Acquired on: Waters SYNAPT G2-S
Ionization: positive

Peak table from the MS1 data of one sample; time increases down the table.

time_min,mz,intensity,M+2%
1.12,204.123,7.7e3,-
1.12,402.125,7.6e3,-
1.12,217.068,6.1e3,-
1.12,347.024,4.6e3,-
1.12,176.128,3.3e3,-
1.12,186.087,2.5e3,-
1.12,133.032,2.5e3,-
1.12,277.102,2.5e3,-
1.12,642.078,2.5e3,-
1.12,195.113,2.5e3,-
1.12,234.997,2.2e3,-
1.12,308.090,2.1e3,-
1.12,167.091,2.1e3,-
1.12,400.131,1.9e3,-
1.12,408.985,1.6e3,-
1.12,304.161,1.6e3,-
1.12,510.122,1.5e3,-
1.12,185.098,1.3e3,-
1.12,287.134,9.7e2,-
1.12,122.071,7.6e2,-
1.12,193.930,7.3e2,-
1.20,364.063,4.1e3,-
1.20,169.036,3.8e3,-
1.20,402.019,3.7e3,-
1.20,103.956,3.1e3,-
1.20,230.186,2.9e3,-
1.20,573.117,2.2e3,-
1.20,105.954,1.5e3,-
1.20,498.956,1.2e3,-
1.20,144.982,1.1e3,-
1.20,150.057,8.1e2,-
1.20,241.080,7.5e2,-
1.26,386.045,8.7e3,-
1.26,557.142,7.2e3,14
1.26,150.077,5.1e3,-
1.26,282.119,4.4e3,-
1.26,491.172,3.5e3,-
1.26,362.130,3.5e3,-
1.26,524.056,2.9e3,-
1.26,401.988,2.3e3,-
1.26,146.061,1.7e3,-
1.26,408.029,1.6e3,-
1.26,120.020,1.3e3,-
1.26,481.953,1.3e3,-
1.26,237.134,1.2e3,-
1.26,426.155,1.2e3,-
1.26,208.976,1.1e3,-
1.26,620.096,1.0e3,-
1.26,319.149,8.9e2,-
1.35,123.044,7.2e3,-
1.35,428.035,5.2e3,-
1.35,118.065,3.4e3,-
1.35,560.076,2.8e3,-
1.35,582.058,2.7e3,-
1.35,292.117,2.5e3,-
1.35,131.050,2.5e3,-
1.35,188.068,2.5e3,-
1.35,584.073,1.9e3,-
1.35,119.072,1.6e3,-
1.35,328.056,1.5e3,-
1.35,226.024,1.3e3,-
1.35,204.033,1.2e3,-
1.35,264.122,1.2e3,-
1.35,602.085,1.1e3,-
1.35,598.032,1.0e3,-
1.35,604.032,1.0e3,-
1.35,622.028,9.2e2,-
1.40,210.050,8.1e3,-
1.40,147.044,7.3e3,-
1.40,165.055,6.0e3,-
1.40,175.008,3.7e3,-
1.40,149.060,2.9e3,-
1.40,564.047,2.8e3,-
1.40,182.081,2.7e3,-
1.40,406.143,2.5e3,-
1.40,276.090,1.8e3,-
1.40,579.124,1.3e3,-
1.40,121.066,1.2e3,-
1.40,107.049,1.2e3,-
1.40,470.046,1.0e3,-
1.40,220.998,8.4e2,-
1.40,191.003,8.2e2,-
1.40,372.035,7.9e2,-
1.40,169.097,7.5e2,-
1.49,334.096,7.9e3,-
1.49,333.140,7.7e3,-
1.49,350.068,4.5e3,-
1.49,212.053,2.8e3,-
1.49,344.053,1.9e3,-
1.49,428.126,1.6e3,-
1.49,589.040,1.4e3,-
1.49,236.993,1.4e3,-
1.49,480.945,1.2e3,-
1.49,204.086,1.1e3,-
1.49,644.014,9.4e2,-
1.49,313.063,7.7e2,-
1.49,405.206,7.1e2,-
1.49,388.076,6.0e2,-
1.55,379.120,4.4e3,-
1.55,102.092,3.4e3,-
1.55,350.119,3.3e3,-
1.55,273.108,3.2e3,-
1.55,226.044,3.1e3,-
1.55,646.037,2.8e3,-
1.55,744.078,2.5e3,-
1.55,674.031,2.4e3,-
1.55,442.964,2.4e3,-
1.55,450.016,2.3e3,-
1.55,468.064,1.8e3,-
1.55,204.062,1.6e3,-
1.55,353.111,1.6e3,-
1.55,366.035,1.6e3,-
1.55,294.099,1.6e3,-
1.55,197.091,1.5e3,-
1.55,660.996,1.5e3,-
1.55,227.102,1.4e3,-
1.55,633.008,1.3e3,-
1.55,690.002,1.2e3,-
1.55,686.095,1.2e3,-
1.55,104.071,1.0e3,-
1.55,405.008,8.7e2,-
1.55,525.061,8.1e2,-
1.55,326.093,6.9e2,-
1.55,472.001,6.3e2,-
1.61,333.085,8.7e3,-
1.61,652.049,7.9e3,-
1.61,556.135,6.6e3,-
1.61,295.059,5.2e3,-
1.61,289.041,5.1e3,-
1.61,630.068,4.9e3,-
1.61,542.064,4.3e3,-
1.61,326.122,3.9e3,-
1.61,176.066,3.8e3,-
1.61,578.116,3.7e3,-
1.61,611.025,3.6e3,-
1.61,668.022,3.2e3,-
1.61,462.056,3.1e3,-
1.61,135.017,2.9e3,-
1.61,369.212,2.4e3,-
1.61,233.112,2.3e3,-
1.61,238.974,2.2e3,-
1.61,259.038,2.1e3,-
1.61,277.048,1.8e3,-
1.61,183.074,1.7e3,-
1.61,626.995,1.6e3,-
1.61,298.995,1.6e3,-
1.61,272.123,1.4e3,-
1.61,155.032,1.3e3,-
1.61,682.982,1.0e3,-
1.61,225.967,1.0e3,-
1.69,106.029,6.2e3,-
1.69,189.076,2.7e3,-
1.69,336.106,2.6e3,-
1.69,329.028,2.2e3,-
1.69,366.114,2.2e3,-
1.69,255.096,1.9e3,-
1.69,371.041,1.4e3,-
1.69,448.970,1.3e3,-
1.69,296.085,9.9e2,-
1.75,695.071,7.3e3,26
1.75,204.134,7.1e3,-
1.75,353.134,5.7e3,-
1.75,701.083,3.0e3,-
1.75,676.071,2.1e3,-
1.75,348.169,1.3e3,-
1.75,177.102,1.2e3,-
1.75,499.751,1.2e3,-
1.75,429.039,8.8e2,-
1.75,247.055,7.0e2,-
1.75,310.174,5.5e2,-
1.83,262.089,5.6e3,-
1.83,232.154,5.2e3,-
1.83,113.035,5.0e3,-
1.83,675.078,4.8e3,-
1.83,711.039,3.1e3,-
1.83,242.063,2.8e3,-
1.83,696.051,2.7e3,63
1.83,215.138,2.7e3,-
1.83,664.073,2.6e3,-
1.83,677.065,2.5e3,-
1.83,278.065,2.5e3,-
1.83,674.070,2.4e3,-
1.83,522.068,2.1e3,-
1.83,693.054,1.7e3,-
1.83,218.064,1.7e3,-
1.83,426.242,1.6e3,-
1.83,710.039,1.6e3,-
1.83,679.063,1.2e3,-
1.83,382.087,1.1e3,-
1.83,467.109,1.0e3,-
1.83,377.052,6.7e2,-
1.89,227.139,5.3e3,-
1.89,261.535,3.8e3,-
1.89,270.565,2.8e3,-
1.89,613.118,2.1e3,-
1.89,378.009,2.1e3,-
1.89,680.571,1.6e3,-
1.89,317.049,1.5e3,-
1.89,164.057,1.4e3,-
1.89,338.042,1.4e3,-
1.89,635.097,1.3e3,-
1.89,660.094,1.3e3,-
1.89,808.004,1.2e3,-
1.89,639.119,1.2e3,-
1.89,475.099,9.9e2,-
1.89,687.075,7.5e2,-
1.89,701.042,7.4e2,-
1.89,786.021,6.8e2,-
1.97,238.051,5.8e3,-
1.97,467.089,4.2e3,-
1.97,671.073,3.9e3,-
1.97,233.059,3.7e3,-
1.97,344.088,3.4e3,-
1.97,267.555,3.3e3,-
1.97,550.125,3.1e3,-
1.97,213.123,2.9e3,-
1.97,605.051,2.5e3,-
1.97,322.106,2.3e3,-
1.97,704.023,2.2e3,-
1.97,692.061,2.0e3,-
1.97,672.584,1.9e3,-
1.97,683.574,1.8e3,-
1.97,360.061,1.8e3,-
1.97,319.063,1.6e3,-
1.97,500.245,1.6e3,-
1.97,658.581,1.6e3,-
1.97,176.038,1.5e3,-
1.97,317.546,1.4e3,-
1.97,675.097,1.4e3,-
1.97,266.562,1.4e3,-
1.97,707.031,1.4e3,-
1.97,474.166,1.3e3,-
1.97,713.040,1.3e3,-
1.97,339.054,1.3e3,-
1.97,294.539,1.1e3,-
1.97,289.564,1.1e3,-
1.97,699.057,9.7e2,-
1.97,676.091,9.6e2,-
1.97,215.048,9.5e2,-
1.97,173.081,7.5e2,-
2.03,381.087,8.3e3,-
2.03,350.180,8.0e3,-
2.03,318.072,7.5e3,-
2.03,466.104,7.3e3,-
2.03,299.568,6.8e3,-
2.03,211.020,6.7e3,-
2.03,276.566,6.7e3,-
2.03,344.146,6.5e3,-
2.03,278.132,5.9e3,-
2.03,261.054,5.7e3,-
2.03,308.583,5.6e3,-
2.03,209.005,5.6e3,-
2.03,421.083,5.4e3,-
2.03,245.059,4.6e3,-
2.03,334.041,4.6e3,-
2.03,288.064,4.4e3,-
2.03,224.053,4.3e3,-
2.03,199.071,3.9e3,-
2.03,265.030,3.8e3,-
2.03,237.134,3.1e3,-
2.03,335.042,3.1e3,-
2.03,142.050,2.9e3,-
2.03,366.128,2.8e3,-
2.03,185.038,2.8e3,-
2.03,298.077,2.7e3,-
2.03,140.017,2.7e3,-
2.03,639.131,2.6e3,-
2.03,162.022,2.5e3,-
2.03,275.175,2.2e3,-
2.03,655.103,2.2e3,-
2.03,335.067,2.1e3,-
2.03,142.032,2.1e3,-
2.03,345.029,2.0e3,-
2.03,145.061,2.0e3,-
2.03,362.007,1.9e3,-
2.03,353.015,1.9e3,-
2.03,215.539,1.8e3,-
2.03,170.027,1.7e3,-
2.03,197.129,1.7e3,-
2.03,330.072,1.7e3,-
2.03,181.061,1.6e3,-
2.03,256.092,1.6e3,-
2.03,102.055,1.6e3,-
2.03,336.039,1.5e3,-
2.03,274.103,1.5e3,-
2.03,670.173,1.5e3,-
2.03,131.045,1.5e3,-
2.03,260.561,1.5e3,-
2.03,337.063,1.3e3,-
2.03,219.558,1.2e3,-
2.03,212.128,1.2e3,-
2.03,703.051,1.1e3,-
2.03,618.112,1.1e3,-
2.03,234.049,1.1e3,-
2.03,297.545,1.1e3,-
2.03,302.526,1.0e3,-
2.03,322.052,9.7e2,-
2.03,662.076,9.4e2,-
2.03,733.021,9.2e2,-
2.03,298.977,8.3e2,-
2.03,663.080,7.1e2,-
2.03,400.061,6.7e2,-
2.03,194.067,5.7e2,-
2.09,402.125,6.3e3,-
2.09,292.201,4.7e3,-
2.09,268.052,3.5e3,-
2.09,173.128,3.1e3,-
2.09,241.154,2.7e3,-
2.09,332.109,2.1e3,-
2.09,361.001,1.7e3,-
2.09,710.033,1.5e3,-
2.09,677.084,1.1e3,-
2.09,249.135,9.5e2,-
2.09,260.074,7.0e2,-
2.09,718.050,6.8e2,-
2.09,227.047,6.6e2,-
2.18,230.139,5.9e3,-
2.18,455.088,2.2e3,-
2.18,132.102,1.9e3,-
2.18,122.024,1.6e3,-
2.18,347.091,1.3e3,-
2.18,444.030,1.3e3,-
2.18,477.070,1.2e3,-
2.18,757.196,1.1e3,-
2.23,258.133,8.5e3,-
2.23,280.093,6.3e3,-
2.23,776.211,4.5e3,-
2.23,159.113,2.5e3,-
2.23,296.064,2.3e3,-
2.23,257.147,1.2e3,-
2.23,149.019,1.2e3,-
2.23,204.061,1.1e3,-
2.23,842.252,1.0e3,-
2.23,574.091,9.1e2,-
2.23,480.945,5.4e2,-
2.32,819.174,2.2e3,-
2.32,159.065,1.8e3,-
2.32,813.155,1.8e3,-
2.32,828.122,1.6e3,-
2.32,251.064,1.3e3,-
2.32,169.986,1.2e3,-
2.32,193.930,1.0e3,-
2.32,413.264,9.4e2,-
2.32,191.940,8.8e2,-
2.32,221.090,5.9e2,-
2.32,208.944,5.7e2,-
2.32,839.241,5.6e2,-
2.32,256.081,4.5e2,-
2.38,136.040,8.5e3,-
2.38,175.048,6.9e3,-
2.38,245.160,3.7e3,-
2.38,390.094,3.5e3,-
2.38,154.050,1.8e3,-
2.38,188.070,1.7e3,-
2.38,314.580,1.6e3,-
2.38,481.152,1.5e3,-
2.38,167.118,1.4e3,-
2.38,281.567,1.3e3,-
2.38,151.923,1.3e3,-
2.38,835.139,8.5e2,-
2.38,204.056,8.4e2,-
2.38,389.072,7.8e2,-
2.38,410.593,7.2e2,-
2.46,797.190,8.1e3,19
2.46,346.087,7.8e3,-
2.46,777.209,2.5e3,-
2.46,223.107,2.4e3,-
2.46,381.092,1.7e3,-
2.46,305.576,1.6e3,-
2.46,535.188,1.1e3,-
2.46,361.039,8.2e2,-
2.46,245.088,7.5e2,-
2.46,466.013,6.2e2,-
2.52,439.047,6.5e3,54
2.52,445.064,5.8e3,-
2.52,291.104,3.8e3,-
2.52,178.072,3.3e3,-
2.52,232.063,2.5e3,-
2.52,636.135,2.2e3,-
2.52,371.099,1.8e3,-
2.52,381.081,1.6e3,-
2.52,361.091,1.3e3,-
2.52,841.154,1.3e3,-
2.52,296.080,1.2e3,-
2.52,217.069,1.1e3,-
2.52,497.126,8.6e2,-
2.52,424.091,7.4e2,-
2.52,347.156,6.7e2,-
2.52,110.060,5.8e2,-
2.52,141.959,4.7e2,-
2.57,136.931,1.4e3,-
2.57,201.074,1.2e3,-
2.57,507.250,1.0e3,-
2.57,317.125,9.1e2,-
2.57,149.024,8.9e2,-
2.57,167.917,7.2e2,-
2.57,132.048,6.2e2,-
2.57,153.912,5.8e2,-
2.57,268.910,5.7e2,-
2.66,322.064,6.8e3,-
